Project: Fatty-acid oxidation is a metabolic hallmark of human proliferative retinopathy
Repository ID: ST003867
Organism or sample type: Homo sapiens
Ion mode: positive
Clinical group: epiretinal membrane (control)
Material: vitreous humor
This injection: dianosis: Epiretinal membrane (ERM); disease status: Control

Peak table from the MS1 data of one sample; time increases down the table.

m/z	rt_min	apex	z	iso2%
159.065	1.86	1.6e5	-	-
276.181	1.86	1.6e5	-	-
315.144	1.86	1.5e5	-	-
304.212	1.86	1.2e5	-	-
282.170	1.86	1.2e5	-	-
369.227	1.86	1.2e5	-	-
358.186	1.86	1.1e5	-	-
371.206	1.86	1.1e5	-	-
218.110	1.86	1.1e5	-	-
431.228	1.86	9.0e4	-	-
99.044	1.87	1.2e6	-	-
82.053	1.87	1.1e6	-	-
87.044	1.87	5.8e5	-	-
301.165	1.87	5.0e5	-	-
237.148	1.87	4.9e5	-	-
239.164	1.87	4.7e5	-	-
205.143	1.87	4.7e5	-	-
392.228	1.87	4.5e5	-	-
140.011	1.87	4.3e5	-	-
221.154	1.87	3.7e5	-	-
304.175	1.87	3.4e5	-	-
271.154	1.87	3.4e5	-	-
281.175	1.87	3.4e5	-	-
291.196	1.87	3.0e5	-	-
325.201	1.87	2.9e5	-	-
261.243	1.87	2.8e5	-	-
153.055	1.87	2.7e5	-	-
81.045	1.87	2.6e5	-	-
279.196	1.87	2.0e5	-	-
327.180	1.87	1.9e5	-	-
525.197	1.87	1.7e5	-	-
230.175	1.87	1.7e5	-	-
339.180	1.87	1.6e5	-	-
330.155	1.87	1.3e5	-	-
286.098	1.87	1.2e5	-	-
422.237	1.87	1.2e5	-	-
383.243	1.87	1.1e5	-	-
71.086	1.87	1.0e5	-	-
397.222	1.87	9.9e4	-	-
195.138	1.88	1.1e6	1	-
181.122	1.88	6.6e5	-	-
276.144	1.88	4.9e5	-	-
344.243	1.88	4.8e5	-	-
332.170	1.88	4.5e5	-	-
213.148	1.88	4.4e5	-	-
153.127	1.88	3.7e5	-	-
241.107	1.88	3.1e5	-	-
189.148	1.88	2.7e5	-	-
205.159	1.88	2.7e5	-	-
215.128	1.88	2.6e5	-	-
291.180	1.88	2.6e5	-	-
217.159	1.88	2.5e5	-	-
348.202	1.88	2.4e5	-	-
316.176	1.88	2.3e5	-	-
404.228	1.88	2.2e5	-	-
191.107	1.88	2.0e5	-	-
141.055	1.88	2.0e5	-	-
362.181	1.88	1.7e5	-	-
273.170	1.88	1.4e5	-	-
385.186	1.88	1.4e5	-	-
348.165	1.88	1.4e5	-	-
401.217	1.88	1.3e5	-	-
420.223	1.88	1.3e5	-	-
295.154	1.88	1.2e5	-	-
343.175	1.88	1.1e5	-	-
256.154	1.88	1.1e5	-	-
372.202	1.88	1.1e5	-	-
381.227	1.88	1.0e5	-	-
406.243	1.88	9.4e4	-	-
223.133	1.89	5.6e5	-	-
229.143	1.89	3.7e5	-	-
149.096	1.89	3.6e5	-	-
255.159	1.89	3.6e5	-	-
183.138	1.89	3.4e5	-	-
374.217	1.89	3.4e5	-	-
172.133	1.89	3.3e5	-	-
320.170	1.89	3.0e5	-	-
297.170	1.89	2.8e5	-	-
390.212	1.89	2.7e5	-	-
346.186	1.89	2.3e5	-	-
262.165	1.89	2.1e5	-	-
300.181	1.89	2.0e5	-	-
244.154	1.89	1.8e5	-	-
350.181	1.89	1.5e5	-	-
125.090	1.89	1.3e5	-	-
374.181	1.89	1.3e5	-	-
262.129	1.89	1.2e5	-	-
180.110	1.89	1.2e5	-	-
355.175	1.89	9.8e4	-	-
120.089	1.90	1.3e6	-	-
133.064	1.90	4.6e5	-	-
353.230	1.90	4.2e5	-	-
257.138	1.90	4.0e5	-	-
107.070	1.90	3.8e5	-	-
272.149	1.90	3.5e5	-	-
429.227	1.90	3.4e5	-	-
274.128	1.90	2.6e5	-	-
313.165	1.90	1.9e5	-	-
319.284	1.90	1.9e5	-	-
364.196	1.90	1.4e5	-	-
193.086	1.90	1.3e5	-	-
325.165	1.90	1.3e5	-	-
306.300	1.90	1.3e5	-	-
112.084	1.90	1.2e5	-	-
352.196	1.90	1.2e5	-	-
351.217	1.90	1.2e5	-	-
228.131	1.90	9.8e4	-	-
274.165	1.91	9.3e5	-	-
289.274	1.91	5.7e5	-	-
355.224	1.91	2.2e5	-	-
355.284	1.91	2.1e5	-	-
303.289	1.91	2.0e5	-	-
314.233	1.91	1.8e5	-	-
359.206	1.91	1.7e5	-	-
312.159	1.91	1.5e5	-	-
215.088	1.91	9.5e4	-	-
127.039	1.92	5.7e5	-	-
246.170	1.92	2.6e5	-	-
488.300	1.92	2.4e5	-	-
173.096	1.92	2.3e5	-	-
185.096	1.92	1.2e5	-	-
299.162	1.92	1.1e6	1	-
129.055	1.92	9.2e5	-	-
239.128	1.92	6.9e5	-	-
263.128	1.92	5.1e5	-	-
446.254	1.92	2.7e5	-	-
99.811	1.92	1.8e5	-	-
108.058	1.92	1.6e5	-	-
145.049	1.92	1.6e5	-	-
81.033	1.92	1.5e5	-	-
105.033	1.92	8.7e4	-	-
309.133	1.92	8.4e4	-	-
157.101	1.92	7.8e4	-	-
212.020	1.93	1.2e6	1	-
103.801	1.93	9.8e5	-	-
279.123	1.93	6.4e5	1	-
277.107	1.93	6.2e5	-	-
421.232	1.93	4.6e5	-	-
117.070	1.93	3.5e5	-	-
416.174	1.93	3.5e5	-	-
91.054	1.93	3.4e5	-	-
203.107	1.93	3.1e5	-	-
104.052	1.93	3.1e5	-	-
105.070	1.93	2.7e5	-	-
415.440	1.93	2.4e5	-	-
414.256	1.93	2.1e5	-	-
176.107	1.93	1.9e5	-	-
120.087	1.93	1.3e5	-	-
416.226	1.94	4.4e5	-	-
459.249	1.94	2.4e5	-	-
132.081	1.94	2.1e5	-	-
120.088	1.94	2.0e5	-	-
134.068	1.94	1.6e5	-	-
160.023	1.94	8.6e4	-	-
136.022	1.95	8.8e5	-	-
275.258	1.95	4.8e5	-	-
450.270	1.95	4.2e5	-	-
340.357	1.95	4.0e5	-	-
370.295	1.95	3.8e5	-	-
320.207	1.95	2.9e5	-	-
444.308	1.95	1.7e5	-	-
163.148	1.96	1.0e6	1	-
181.159	1.96	7.4e5	-	-
218.118	1.96	5.8e5	-	-
416.201	1.96	5.6e5	-	-
149.132	1.96	5.2e5	-	-
368.316	1.96	2.7e5	-	-
131.086	1.96	2.7e5	-	-
175.148	1.97	1.1e6	-	-
227.164	1.97	8.6e5	-	-
254.211	1.97	6.6e5	1	-
260.149	1.97	4.5e5	-	-
431.384	1.97	4.1e5	1	-
170.154	1.97	4.0e5	-	-
224.164	1.97	3.6e5	-	-
273.133	1.97	3.4e5	-	-
245.175	1.97	3.2e5	-	-
310.310	1.97	3.1e5	-	-
252.144	1.97	2.7e5	-	-
381.218	1.97	2.3e5	-	-
514.316	1.97	1.7e5	-	-
94.065	1.97	1.7e5	-	-
286.201	1.97	1.1e5	-	-
237.185	1.98	7.5e5	-	-
331.248	1.98	6.1e5	-	-
247.227	1.98	6.0e5	-	-
190.123	1.98	3.5e5	-	-
242.175	1.98	2.7e5	-	-
332.207	1.98	2.6e5	-	-
234.134	1.98	2.5e5	-	-
250.178	1.98	2.4e5	-	-
536.165	1.98	2.3e5	-	-
315.180	1.98	2.2e5	-	-
371.183	1.98	1.9e5	-	-
321.315	1.98	1.7e5	-	-
508.312	1.98	1.6e5	-	-
312.326	1.98	1.5e5	-	-
267.207	1.98	1.3e5	-	-
120.056	1.98	1.3e5	-	-
85.076	1.99	1.1e6	-	-
401.337	1.99	5.7e5	-	-
353.229	1.99	3.3e5	-	-
408.309	1.99	3.0e5	-	-
278.160	1.99	2.6e5	-	-
266.212	1.99	1.4e5	-	-
212.136	1.99	1.4e5	-	-
201.164	1.99	1.4e5	-	-
86.060	1.99	1.3e5	-	-
375.201	1.99	1.2e5	-	-
306.191	1.99	1.0e5	-	-
179.070	1.99	9.7e4	-	-
399.322	1.99	1.1e6	1	-
282.279	1.99	9.2e5	-	-
284.295	1.99	8.2e5	1	-
431.316	1.99	5.3e5	1	-
329.157	1.99	4.4e5	-	-
361.331	1.99	3.0e5	-	-
324.202	1.99	1.8e5	-	-
378.358	1.99	1.7e5	-	-
233.211	1.99	1.7e5	-	-
336.202	2.00	9.1e5	1	-
279.019	2.00	7.1e5	-	-
404.301	2.00	4.2e5	-	-
292.175	2.00	3.6e5	-	-
364.342	2.00	3.0e5	-	-
409.256	2.00	2.2e5	-	-
352.233	2.00	1.7e5	-	-
390.313	2.00	1.4e5	-	-
362.181	2.00	1.2e5	-	-
347.316	2.01	4.9e5	-	-
212.201	2.01	4.6e5	-	-
229.120	2.01	2.7e5	-	-
364.233	2.01	2.6e5	-	-
455.172	2.01	2.0e5	-	-
97.101	2.02	8.8e5	-	-
149.060	2.02	7.1e5	-	-
80.049	2.02	6.8e5	-	-
333.300	2.02	4.8e5	-	-
376.319	2.02	3.1e5	-	-
350.327	2.02	2.9e5	-	-
82.065	2.02	2.9e5	-	-
395.363	2.02	2.7e5	-	-
208.191	2.02	2.6e5	-	-
451.164	2.02	1.7e5	-	-
236.222	2.02	1.2e5	-	-
72.044	2.02	9.0e4	-	-
160.023	2.02	8.7e4	-	-
319.284	2.03	8.2e5	1	-
348.202	2.03	6.1e5	-	-
118.086	2.03	5.8e5	-	-
336.311	2.03	4.0e5	-	-
101.096	2.03	3.5e5	-	-
287.110	2.03	3.1e5	-	-
331.175	2.03	3.0e5	-	-
288.181	2.03	2.4e5	-	-
247.154	2.03	1.5e5	-	-
152.107	2.04	1.1e6	-	-
414.322	2.04	9.4e5	-	-
228.232	2.04	7.6e5	1	-
255.123	2.04	7.3e5	-	-
448.233	2.04	6.4e5	1	-
322.295	2.04	6.0e5	-	-
151.097	2.04	5.4e5	-	-
282.170	2.04	2.1e5	-	-
142.123	2.05	1.2e6	-	-
291.253	2.05	1.0e6	-	-
171.102	2.05	1.0e6	-	-
304.176	2.05	9.6e5	-	-
163.112	2.05	6.3e5	-	-
241.143	2.05	5.8e5	-	-
297.133	2.05	5.8e5	-	-
306.155	2.05	4.4e5	-	-
161.096	2.05	4.2e5	-	-
93.070	2.05	4.2e5	-	-
271.154	2.05	3.9e5	-	-
313.165	2.05	3.7e5	-	-
173.117	2.05	3.7e5	-	-
187.096	2.05	3.4e5	-	-
308.280	2.05	3.3e5	-	-
326.305	2.05	3.2e5	-	-
227.091	2.05	2.9e5	-	-
309.170	2.05	2.8e5	-	-
312.253	2.05	2.8e5	-	-
350.305	2.05	2.5e5	-	-
406.244	2.05	2.1e5	-	-
353.196	2.05	1.9e5	-	-
147.080	2.05	1.8e5	-	-
207.174	2.05	1.3e5	-	-
165.091	2.06	1.3e6	1	-
199.046	2.06	1.2e6	-	-
181.122	2.06	1.1e6	-	-
183.078	2.06	1.1e6	-	-
101.060	2.06	1.1e6	-	-
127.075	2.06	1.1e6	-	-
458.348	2.06	1.1e6	1	-
349.295	2.06	1.1e6	-	-
125.060	2.06	1.0e6	-	-
193.122	2.06	1.0e6	-	-
372.347	2.06	9.2e5	-	-
209.117	2.06	9.0e5	-	-
398.093	2.06	8.9e5	-	-
267.159	2.06	8.8e5	1	38
172.170	2.06	8.6e5	-	-
366.322	2.06	8.5e5	-	-
438.379	2.06	8.5e5	-	-
352.306	2.06	8.5e5	-	-
254.211	2.06	8.4e5	-	-
133.101	2.06	8.4e5	-	-
195.138	2.06	8.4e5	-	-
165.102	2.06	8.3e5	-	-
135.117	2.06	8.2e5	-	-
363.217	2.06	8.1e5	-	-
151.112	2.06	8.1e5	-	-
211.133	2.06	8.0e5	-	-
197.117	2.06	7.9e5	-	-
195.102	2.06	7.8e5	-	-
147.117	2.06	7.7e5	-	-
345.275	2.06	7.7e5	-	-
452.395	2.06	7.5e5	-	-
283.154	2.06	7.2e5	-	-
223.133	2.06	7.1e5	-	-
213.112	2.06	6.8e5	-	-
233.190	2.06	6.6e5	-	-
294.243	2.06	6.6e5	-	-
151.075	2.06	6.6e5	-	-
81.070	2.06	6.5e5	-	-
245.138	2.06	6.5e5	-	-
155.070	2.06	6.5e5	-	-
415.316	2.06	6.5e5	-	-
207.138	2.06	6.4e5	-	-
149.096	2.06	6.4e5	-	-
251.128	2.06	6.3e5	-	-
363.310	2.06	6.3e5	-	-
253.144	2.06	6.3e5	-	-
235.169	2.06	6.2e5	-	-
131.070	2.06	6.2e5	-	-
380.337	2.06	5.9e5	-	-
269.138	2.06	5.8e5	-	-
287.148	2.06	5.8e5	-	-
177.127	2.06	5.7e5	-	-
263.237	2.06	5.4e5	-	-
165.127	2.06	5.2e5	-	-
265.144	2.06	5.1e5	-	-
185.081	2.06	5.1e5	-	-
347.243	2.06	5.1e5	-	-
235.190	2.06	5.0e5	-	-
255.178	2.06	4.9e5	-	-
387.274	2.06	4.9e5	-	-
237.149	2.06	4.9e5	-	-
205.122	2.06	4.9e5	-	-
199.096	2.06	4.7e5	-	-
111.044	2.06	4.7e5	-	-
167.070	2.06	4.6e5	-	-
143.107	2.06	4.5e5	-	-
299.149	2.06	4.3e5	-	-
391.342	2.06	4.3e5	-	-
249.149	2.06	4.2e5	-	-
377.326	2.06	4.2e5	-	-
369.264	2.06	4.2e5	-	-
83.049	2.06	4.1e5	-	-
129.091	2.06	4.1e5	-	-
293.211	2.06	4.0e5	-	-
394.353	2.06	4.0e5	-	-
175.112	2.06	3.9e5	-	-
161.133	2.06	3.9e5	-	-
277.238	2.06	3.8e5	-	-
243.123	2.06	3.8e5	-	-
137.060	2.06	3.8e5	-	-
210.149	2.06	3.8e5	-	-
297.170	2.06	3.8e5	-	-
233.154	2.06	3.7e5	-	-
321.264	2.06	3.7e5	-	-
408.368	2.06	3.7e5	-	-
235.133	2.06	3.7e5	-	-
295.191	2.06	3.7e5	-	-
510.436	2.06	3.7e5	-	-
431.207	2.06	3.6e5	-	-
217.159	2.06	3.6e5	-	-
291.196	2.06	3.6e5	-	-
329.232	2.06	3.6e5	-	-
191.107	2.06	3.6e5	-	-
177.091	2.06	3.6e5	-	-
239.164	2.06	3.6e5	-	-
201.112	2.06	3.5e5	-	-
426.358	2.06	3.5e5	-	-
159.117	2.06	3.4e5	-	-
197.154	2.06	3.4e5	-	-
323.185	2.06	3.3e5	-	-
269.175	2.06	3.3e5	-	-
466.410	2.06	3.3e5	-	-
309.206	2.06	3.2e5	-	-
221.117	2.06	3.2e5	-	-
95.049	2.06	3.2e5	-	-
215.128	2.06	3.2e5	-	-
259.202	2.06	3.1e5	-	-
229.107	2.06	3.1e5	-	-
295.154	2.06	3.1e5	-	-
237.112	2.06	3.0e5	-	-
281.248	2.06	2.9e5	-	-
285.170	2.06	2.9e5	-	-
